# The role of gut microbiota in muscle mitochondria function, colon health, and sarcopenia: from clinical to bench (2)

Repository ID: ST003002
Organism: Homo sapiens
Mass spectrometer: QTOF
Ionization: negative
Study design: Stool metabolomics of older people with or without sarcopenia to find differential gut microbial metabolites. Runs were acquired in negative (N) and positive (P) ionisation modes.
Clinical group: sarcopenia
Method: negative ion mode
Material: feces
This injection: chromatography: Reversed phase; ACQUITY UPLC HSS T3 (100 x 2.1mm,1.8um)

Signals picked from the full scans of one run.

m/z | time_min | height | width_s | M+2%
428.589 | 2.19 | 6.2e2 | 4 | -
216.088 | 2.19 | 4.8e2 | 5 | -
329.182 | 2.20 | 4.8e2 | 3 | -
384.934 | 2.20 | 3.6e2 | 17 | -
197.903 | 2.20 | 3.4e2 | 22 | -
116.072 | 2.21 | 6.3e2 | 3 | -
302.171 | 2.21 | 4.3e2 | 2 | -
227.904 | 2.21 | 4.0e2 | 13 | -
167.909 | 2.21 | 2.9e2 | 5 | -
222.830 | 2.21 | 6.6e2 | 143 | -
193.053 | 2.21 | 4.1e2 | 4 | -
187.061 | 2.22 | 3.4e2 | 4 | -
125.025 | 2.22 | 3.3e2 | 5 | -
139.872 | 2.22 | 3.1e2 | 3 | -
184.884 | 2.23 | 3.9e2 | 17 | -
142.033 | 2.24 | 1.7e3 | 4 | -
186.023 | 2.24 | 1.5e3 | 4 | -
157.014 | 2.24 | 8.5e2 | 4 | -
176.038 | 2.24 | 3.9e2 | 2 | -
189.040 | 2.25 | 1.1e3 | 4 | -
344.181 | 2.25 | 6.0e2 | 3 | -
222.952 | 2.25 | 4.8e2 | 31 | -
265.119 | 2.25 | 4.6e2 | 3 | -
113.025 | 2.25 | 3.8e2 | 2 | -
223.846 | 2.26 | 6.9e2 | 14 | -
235.109 | 2.26 | 6.6e2 | 3 | -
186.883 | 2.26 | 4.0e2 | 11 | -
166.865 | 2.26 | 3.3e2 | 4 | -
374.156 | 2.26 | 8.6e2 | 4 | -
255.936 | 2.26 | 3.2e2 | 8 | -
227.140 | 2.27 | 1.0e3 | 13 | -
160.040 | 2.27 | 5.6e2 | 3 | -
302.136 | 2.27 | 4.0e2 | 2 | -
474.171 | 2.27 | 3.9e2 | 2 | -
181.839 | 2.28 | 3.0e2 | 8 | -
178.834 | 2.29 | 9.6e2 | 86 | -
145.862 | 2.29 | 4.3e2 | 15 | -
189.858 | 2.29 | 4.2e2 | 111 | -
195.768 | 2.29 | 4.0e2 | 7 | -
245.896 | 2.29 | 3.5e2 | 16 | -
214.880 | 2.29 | 3.4e2 | 8 | -
158.082 | 2.30 | 6.5e2 | 3 | -
99.009 | 2.30 | 4.6e2 | 2 | -
378.918 | 2.30 | 4.2e2 | 94 | -
193.816 | 2.30 | 3.3e2 | 8 | -
97.961 | 2.30 | 3.1e2 | 8 | -
983.989 | 2.30 | 3.0e2 | 13 | -
94.031 | 2.31 | 3.5e2 | 3 | -
124.041 | 2.31 | 8.0e2 | 3 | -
391.111 | 2.32 | 1.7e3 | 2 | -
137.024 | 2.32 | 1.2e3 | 4 | -
371.888 | 2.32 | 9.1e2 | 3 | -
373.885 | 2.32 | 8.3e2 | 3 | -
194.045 | 2.32 | 6.1e2 | 3 | -
389.095 | 2.32 | 5.7e2 | 2 | -
315.001 | 2.32 | 5.2e2 | 2 | -
280.029 | 2.32 | 4.8e2 | 2 | -
309.045 | 2.32 | 3.6e2 | 2 | -
227.103 | 2.33 | 6.5e2 | 3 | -
293.019 | 2.33 | 5.8e2 | 2 | -
141.056 | 2.33 | 5.5e2 | 5 | -
363.941 | 2.33 | 2.5e2 | 5 | -
271.082 | 2.34 | 1.4e3 | 5 | -
216.124 | 2.36 | 5.9e2 | 3 | -
123.045 | 2.36 | 4.3e2 | 3 | -
388.171 | 2.36 | 1.2e3 | 4 | -
207.107 | 2.36 | 4.2e2 | 2 | -
206.046 | 2.36 | 3.9e2 | 3 | -
145.861 | 2.36 | 2.9e2 | 2 | -
187.098 | 2.38 | 6.8e2 | 5 | -
158.061 | 2.38 | 5.6e2 | 3 | -
273.893 | 2.38 | 3.4e2 | 4 | -
142.066 | 2.38 | 2.9e2 | 2 | -
116.051 | 2.39 | 1.0e3 | 3 | -
107.015 | 2.39 | 5.0e2 | 5 | -
101.025 | 2.39 | 2.9e2 | 3 | -
183.066 | 2.39 | 2.8e2 | 6 | -
171.066 | 2.40 | 4.4e2 | 5 | -
330.166 | 2.41 | 1.5e3 | 3 | -
251.095 | 2.41 | 1.3e3 | 3 | -
101.061 | 2.41 | 1.3e3 | 3 | -
83.051 | 2.41 | 9.6e2 | 3 | -
153.019 | 2.41 | 8.5e2 | 4 | -
305.891 | 2.41 | 5.0e2 | 2 | -
271.912 | 2.41 | 4.3e2 | 2 | -
81.035 | 2.41 | 4.2e2 | 2 | -
307.889 | 2.41 | 3.6e2 | 2 | -
514.891 | 2.41 | 2.5e2 | 5 | -
131.071 | 2.41 | 1.0e3 | 28 | -
269.915 | 2.41 | 7.8e2 | 5 | -
138.056 | 2.41 | 4.7e2 | 3 | -
109.030 | 2.41 | 4.6e2 | 7 | -
255.936 | 2.41 | 3.4e2 | 25 | -
452.214 | 2.42 | 1.1e3 | 3 | -
164.071 | 2.42 | 3.6e2 | 3 | -
279.098 | 2.43 | 1.3e3 | 3 | -
261.088 | 2.43 | 5.1e2 | 3 | -
189.076 | 2.44 | 1.2e3 | 3 | -
321.006 | 2.44 | 7.9e2 | 2 | -
356.984 | 2.44 | 6.3e2 | 2 | -
305.035 | 2.45 | 7.3e2 | 4 | -
295.114 | 2.45 | 7.2e2 | 3 | -
59.015 | 2.45 | 4.9e2 | 21 | -
589.225 | 2.45 | 4.0e2 | 2 | -
115.040 | 2.45 | 3.2e2 | 7 | -
429.908 | 2.46 | 7.0e2 | 2 | -
431.904 | 2.46 | 6.9e2 | 2 | -
261.128 | 2.46 | 4.1e2 | 4 | -
380.146 | 2.46 | 4.1e2 | 3 | -
139.873 | 2.46 | 2.6e2 | 4 | -
339.066 | 2.46 | 7.1e2 | 4 | -
243.044 | 2.46 | 5.0e2 | 2 | -
251.056 | 2.46 | 4.5e2 | 3 | -
343.115 | 2.47 | 1.1e3 | 3 | -
403.171 | 2.47 | 7.0e2 | 6 | -
450.145 | 2.47 | 6.4e2 | 4 | -
247.108 | 2.47 | 6.2e2 | 3 | -
158.082 | 2.47 | 4.7e2 | 6 | -
157.863 | 2.47 | 4.1e2 | 12 | -
300.110 | 2.47 | 3.8e2 | 2 | -
210.900 | 2.47 | 3.7e2 | 28 | -
955.968 | 2.47 | 2.8e2 | 2 | -
379.092 | 2.48 | 4.9e2 | 2 | -
181.050 | 2.49 | 1.2e3 | 4 | -
173.081 | 2.49 | 3.7e2 | 4 | -
179.057 | 2.50 | 1.2e3 | 3 | -
135.046 | 2.50 | 4.0e2 | 2 | -
293.150 | 2.51 | 4.0e2 | 2 | -
222.077 | 2.51 | 5.8e2 | 2 | -
622.194 | 2.51 | 4.5e2 | 3 | -
220.847 | 2.51 | 2.4e2 | 5 | -
145.051 | 2.52 | 1.6e3 | 3 | -
267.937 | 2.52 | 1.2e3 | 3 | -
101.061 | 2.53 | 7.0e2 | 5 | -
269.933 | 2.53 | 6.6e2 | 3 | -
198.907 | 2.53 | 3.1e2 | 7 | -
188.035 | 2.55 | 1.5e3 | 4 | -
227.056 | 2.55 | 6.1e2 | 4 | -
190.054 | 2.55 | 6.0e2 | 3 | -
121.029 | 2.55 | 4.6e2 | 12 | -
141.056 | 2.55 | 1.7e3 | 4 | -
123.045 | 2.56 | 7.5e2 | 4 | -
263.139 | 2.56 | 6.3e2 | 3 | -
305.909 | 2.57 | 8.5e2 | 5 | -
217.864 | 2.57 | 2.5e2 | 3 | -
303.913 | 2.58 | 1.1e3 | 4 | -
232.119 | 2.58 | 7.7e2 | 2 | -
225.075 | 2.58 | 6.6e2 | 4 | -
97.066 | 2.59 | 4.8e2 | 7 | -
981.016 | 2.59 | 3.5e2 | 67 | -
201.027 | 2.59 | 3.5e2 | 8 | -
181.839 | 2.59 | 3.4e2 | 17 | -
166.866 | 2.59 | 2.9e2 | 6 | -
324.022 | 2.60 | 1.4e3 | 3 | -
189.076 | 2.60 | 1.3e3 | 3 | -
384.934 | 2.60 | 4.3e2 | 22 | -
393.893 | 2.60 | 3.5e2 | 11 | -
243.898 | 2.61 | 4.9e2 | 14 | -
139.873 | 2.61 | 2.9e2 | 3 | -
394.161 | 2.63 | 4.2e2 | 3 | -
187.061 | 2.64 | 4.6e2 | 3 | -
241.072 | 2.65 | 5.3e2 | 3 | -
158.847 | 2.66 | 3.5e2 | 39 | -
227.903 | 2.66 | 3.2e2 | 6 | -
267.091 | 2.67 | 3.9e2 | 2 | -
272.060 | 2.68 | 1.6e3 | 3 | -
214.879 | 2.68 | 3.6e2 | 12 | -
371.043 | 2.69 | 1.4e3 | 4 | -
248.096 | 2.70 | 8.0e2 | 3 | -
317.928 | 2.70 | 6.3e2 | 2 | -
319.925 | 2.70 | 5.1e2 | 2 | -
241.108 | 2.70 | 5.0e2 | 2 | -
261.127 | 2.70 | 4.5e2 | 4 | -
220.846 | 2.70 | 3.3e2 | 4 | -
293.150 | 2.70 | 1.6e3 | 3 | -
119.037 | 2.70 | 2.7e2 | 4 | -
358.197 | 2.72 | 1.2e3 | 7 | -
145.051 | 2.72 | 5.3e2 | 2 | -
298.140 | 2.73 | 1.0e3 | 3 | -
399.038 | 2.73 | 8.5e2 | 6 | -
316.187 | 2.73 | 4.8e2 | 4 | -
316.151 | 2.74 | 5.0e2 | 3 | -
165.056 | 2.74 | 2.8e2 | 2 | -
286.176 | 2.75 | 5.6e2 | 5 | -
524.180 | 2.75 | 3.4e2 | 2 | -
94.031 | 2.75 | 6.8e2 | 2 | -
196.061 | 2.75 | 5.2e2 | 2 | -
186.857 | 2.75 | 2.7e2 | 4 | -
263.140 | 2.76 | 5.5e2 | 3 | -
342.166 | 2.76 | 4.2e2 | 13 | -
393.893 | 2.76 | 3.5e2 | 7 | -
457.090 | 2.76 | 2.8e2 | 3 | -
243.171 | 2.77 | 1.7e3 | 3 | -
187.861 | 2.77 | 7.3e2 | 87 | -
157.863 | 2.77 | 2.3e2 | 5 | -
353.196 | 2.78 | 1.6e3 | 3 | -
137.061 | 2.78 | 6.4e2 | 3 | -
389.172 | 2.78 | 5.2e2 | 3 | -
198.907 | 2.78 | 3.9e2 | 12 | -
120.997 | 2.78 | 3.2e2 | 2 | -
194.955 | 2.78 | 2.8e2 | 3 | -
181.050 | 2.79 | 5.3e2 | 2 | -
330.203 | 2.79 | 4.5e2 | 7 | -
245.895 | 2.80 | 3.6e2 | 38 | -
343.199 | 2.80 | 7.2e2 | 5 | -
214.880 | 2.80 | 3.5e2 | 14 | -
316.086 | 2.81 | 4.2e2 | 2 | -
184.883 | 2.82 | 4.0e2 | 68 | -
316.187 | 2.83 | 5.6e2 | 3 | -
145.051 | 2.83 | 4.7e2 | 3 | -
166.866 | 2.83 | 3.2e2 | 4 | -
208.061 | 2.84 | 4.4e2 | 2 | -
223.061 | 2.84 | 3.7e2 | 2 | -
224.057 | 2.84 | 3.3e2 | 2 | -
165.020 | 2.85 | 3.9e2 | 4 | -
304.140 | 2.85 | 3.8e2 | 2 | -
243.123 | 2.85 | 3.6e2 | 3 | -
138.056 | 2.85 | 8.5e2 | 3 | -
472.240 | 2.85 | 4.3e2 | 2 | -
983.989 | 2.85 | 2.7e2 | 6 | -
201.077 | 2.88 | 8.6e2 | 2 | -
201.026 | 2.88 | 2.7e2 | 4 | -
423.223 | 2.89 | 5.1e2 | 3 | -
226.109 | 2.89 | 3.5e2 | 2 | -
157.087 | 2.89 | 3.2e2 | 3 | -
504.176 | 2.90 | 1.1e3 | 3 | -
210.900 | 2.90 | 3.0e2 | 6 | -
135.046 | 2.90 | 2.7e2 | 3 | -
233.085 | 2.90 | 2.7e2 | 2 | -
186.883 | 2.91 | 3.2e2 | 11 | -
437.156 | 2.92 | 4.2e2 | 2 | -
215.083 | 2.93 | 1.2e3 | 4 | -
345.185 | 2.93 | 3.3e2 | 4 | -
170.884 | 2.94 | 5.7e2 | 142 | -
298.140 | 2.95 | 6.5e2 | 3 | -
242.049 | 2.95 | 4.7e2 | 3 | -
165.020 | 2.95 | 4.4e2 | 9 | -
216.034 | 2.95 | 3.8e2 | 2 | -
344.182 | 2.95 | 1.4e3 | 6 | -
206.046 | 2.95 | 4.8e2 | 3 | -
97.960 | 2.95 | 3.7e2 | 17 | -
428.149 | 2.96 | 1.3e3 | 3 | -
261.124 | 2.96 | 7.5e2 | 7 | -
287.023 | 2.96 | 5.0e2 | 2 | -
217.850 | 2.96 | 4.3e2 | 4 | -
319.082 | 2.97 | 4.3e2 | 2 | -
220.846 | 2.97 | 3.9e2 | 13 | -
281.856 | 2.97 | 3.3e2 | 2 | -
243.897 | 2.98 | 6.5e2 | 80 | -
279.860 | 2.98 | 4.8e2 | 2 | -
166.865 | 2.98 | 3.4e2 | 4 | -
201.113 | 2.98 | 2.6e2 | 5 | -
425.105 | 2.99 | 1.0e3 | 3 | -
119.018 | 2.99 | 4.9e2 | 3 | -
172.098 | 2.99 | 3.9e2 | 2 | -
261.088 | 3.00 | 7.9e2 | 4 | -
327.135 | 3.00 | 2.6e2 | 2 | -
172.991 | 3.00 | 1.6e3 | 5 | -
237.077 | 3.00 | 3.2e2 | 4 | -
93.035 | 3.02 | 8.4e2 | 4 | -
265.084 | 3.03 | 6.8e2 | 3 | -
233.085 | 3.03 | 6.1e2 | 4 | -
130.088 | 3.03 | 4.5e2 | 4 | -
403.934 | 3.03 | 4.4e2 | 2 | -
137.024 | 3.03 | 3.2e2 | 3 | -
182.076 | 3.04 | 1.7e3 | 3 | -
268.059 | 3.04 | 1.2e3 | 4 | -
303.032 | 3.04 | 8.4e2 | 3 | -
347.917 | 3.04 | 7.3e2 | 3 | -
241.041 | 3.04 | 7.3e2 | 3 | -
325.957 | 3.04 | 5.7e2 | 3 | -
82.071 | 3.04 | 4.6e2 | 2 | -
389.152 | 3.04 | 4.4e2 | 2 | -
367.170 | 3.04 | 3.9e2 | 2 | -
344.044 | 3.04 | 3.6e2 | 3 | -
203.093 | 3.04 | 3.6e2 | 3 | -
577.134 | 3.04 | 3.4e2 | 3 | -
981.015 | 3.04 | 3.4e2 | 6 | -
230.103 | 3.05 | 5.0e2 | 3 | -
160.040 | 3.05 | 4.3e2 | 3 | -
327.954 | 3.05 | 4.0e2 | 2 | -
371.043 | 3.05 | 1.1e3 | 4 | -
486.255 | 3.05 | 5.4e2 | 3 | -
371.229 | 3.06 | 5.2e2 | 3 | -
181.839 | 3.06 | 2.9e2 | 5 | -
363.119 | 3.07 | 1.3e3 | 3 | -
243.124 | 3.07 | 4.4e2 | 10 | -
181.050 | 3.07 | 3.5e2 | 2 | -
209.046 | 3.08 | 5.6e2 | 3 | -
197.764 | 3.08 | 4.6e2 | 4 | -
245.035 | 3.08 | 3.6e2 | 2 | -
269.914 | 3.08 | 3.2e2 | 4 | -
367.103 | 3.09 | 5.2e2 | 2 | -
97.066 | 3.09 | 4.9e2 | 2 | -
301.176 | 3.09 | 6.7e2 | 2 | -
376.152 | 3.10 | 4.8e2 | 4 | -
289.071 | 3.10 | 3.1e2 | 3 | -
393.893 | 3.10 | 3.0e2 | 6 | -
311.881 | 3.11 | 1.7e3 | 3 | -
428.149 | 3.11 | 1.5e3 | 3 | -
313.878 | 3.11 | 1.4e3 | 3 | -
107.051 | 3.11 | 1.4e3 | 3 | -
315.875 | 3.11 | 5.9e2 | 2 | -
121.029 | 3.11 | 5.7e2 | 9 | -
277.155 | 3.11 | 5.5e2 | 3 | -
109.030 | 3.12 | 7.3e2 | 3 | -
237.124 | 3.12 | 3.5e2 | 2 | -
981.016 | 3.12 | 3.1e2 | 9 | -
131.071 | 3.13 | 8.8e2 | 4 | -
307.060 | 3.13 | 4.3e2 | 2 | -
955.968 | 3.13 | 2.6e2 | 7 | -
130.088 | 3.14 | 5.4e2 | 3 | -
111.082 | 3.15 | 6.4e2 | 2 | -
255.088 | 3.16 | 6.7e2 | 2 | -
247.154 | 3.16 | 4.1e2 | 2 | -
269.914 | 3.16 | 3.4e2 | 2 | -
119.947 | 3.16 | 3.0e2 | 9 | -
214.880 | 3.16 | 2.7e2 | 2 | -
411.107 | 3.17 | 8.0e2 | 3 | -
375.130 | 3.17 | 7.3e2 | 3 | -
438.126 | 3.17 | 6.2e2 | 3 | -
220.847 | 3.17 | 3.8e2 | 24 | -
181.839 | 3.18 | 2.9e2 | 5 | -
372.214 | 3.19 | 1.1e3 | 3 | -
172.098 | 3.19 | 7.6e2 | 3 | -
220.061 | 3.19 | 7.3e2 | 7 | -
413.156 | 3.19 | 4.2e2 | 2 | -
119.037 | 3.19 | 3.1e2 | 5 | -
115.040 | 3.19 | 2.9e2 | 4 | -
718.299 | 3.20 | 8.7e2 | 3 | -
241.118 | 3.20 | 6.4e2 | 2 | -
350.161 | 3.20 | 4.5e2 | 2 | -
300.134 | 3.20 | 4.0e2 | 3 | -
194.928 | 3.21 | 9.6e2 | 114 | -
277.155 | 3.21 | 4.8e2 | 2 | -
165.020 | 3.22 | 4.2e2 | 12 | -
165.056 | 3.24 | 6.5e2 | 2 | -
135.045 | 3.24 | 4.3e2 | 3 | -
450.005 | 3.24 | 1.4e3 | 2 | -
231.069 | 3.24 | 1.3e3 | 4 | -
179.035 | 3.24 | 1.1e3 | 2 | -
571.347 | 3.24 | 8.0e2 | 2 | -
370.148 | 3.24 | 6.1e2 | 2 | -
367.173 | 3.24 | 5.7e2 | 2 | -
428.075 | 3.24 | 4.8e2 | 2 | -
369.110 | 3.24 | 4.5e2 | 3 | -
281.042 | 3.24 | 2.7e2 | 2 | -
333.134 | 3.25 | 1.4e3 | 3 | -
405.119 | 3.25 | 6.4e2 | 2 | -
275.113 | 3.25 | 5.0e2 | 3 | -
267.087 | 3.25 | 3.1e2 | 2 | -
396.129 | 3.26 | 6.4e2 | 3 | -
437.239 | 3.26 | 5.2e2 | 8 | -
305.070 | 3.27 | 9.1e2 | 4 | -
357.214 | 3.27 | 7.4e2 | 5 | -
215.093 | 3.27 | 4.6e2 | 6 | -
319.082 | 3.28 | 1.1e3 | 3 | -
243.081 | 3.28 | 7.6e2 | 2 | -
330.203 | 3.29 | 6.2e2 | 4 | -
197.903 | 3.29 | 6.2e2 | 50 | -
291.989 | 3.29 | 3.7e2 | 15 | -
514.891 | 3.29 | 2.6e2 | 3 | -
223.844 | 3.30 | 7.3e2 | 90 | -
217.108 | 3.30 | 7.0e2 | 4 | -
253.108 | 3.30 | 5.2e2 | 6 | -
145.862 | 3.31 | 4.2e2 | 64 | -
981.016 | 3.31 | 3.4e2 | 66 | -
97.960 | 3.31 | 3.1e2 | 11 | -
430.044 | 3.32 | 5.6e2 | 3 | -
383.044 | 3.32 | 4.6e2 | 7 | -
238.018 | 3.32 | 4.0e2 | 4 | -
245.895 | 3.32 | 3.3e2 | 10 | -
201.113 | 3.33 | 5.9e2 | 59 | -
119.037 | 3.33 | 3.2e2 | 3 | -
78.960 | 3.33 | 3.1e2 | 6 | -
207.066 | 3.34 | 1.1e3 | 3 | -
159.066 | 3.34 | 7.0e2 | 3 | -
300.193 | 3.34 | 4.9e2 | 3 | -
307.085 | 3.34 | 4.3e2 | 3 | -
129.056 | 3.34 | 2.5e2 | 12 | -
85.066 | 3.34 | 1.1e3 | 3 | -
255.935 | 3.34 | 4.0e2 | 3 | -
108.045 | 3.34 | 3.9e2 | 2 | -
983.991 | 3.34 | 3.0e2 | 14 | -
135.046 | 3.35 | 3.8e2 | 2 | -
157.863 | 3.35 | 3.1e2 | 3 | -
277.155 | 3.36 | 1.5e3 | 4 | -
256.822 | 3.36 | 2.5e2 | 6 | -
377.134 | 3.37 | 1.3e3 | 2 | -
345.108 | 3.37 | 4.7e2 | 3 | -
201.025 | 3.38 | 2.7e2 | 5 | -
221.046 | 3.39 | 1.1e3 | 3 | -
269.913 | 3.39 | 3.3e2 | 14 | -
133.066 | 3.39 | 5.3e2 | 2 | -
243.124 | 3.39 | 3.2e2 | 5 | -
514.892 | 3.39 | 2.9e2 | 3 | -
461.996 | 3.40 | 1.3e3 | 3 | -
455.028 | 3.40 | 1.0e3 | 2 | -
299.149 | 3.40 | 9.8e2 | 3 | -
397.004 | 3.40 | 8.8e2 | 2 | -
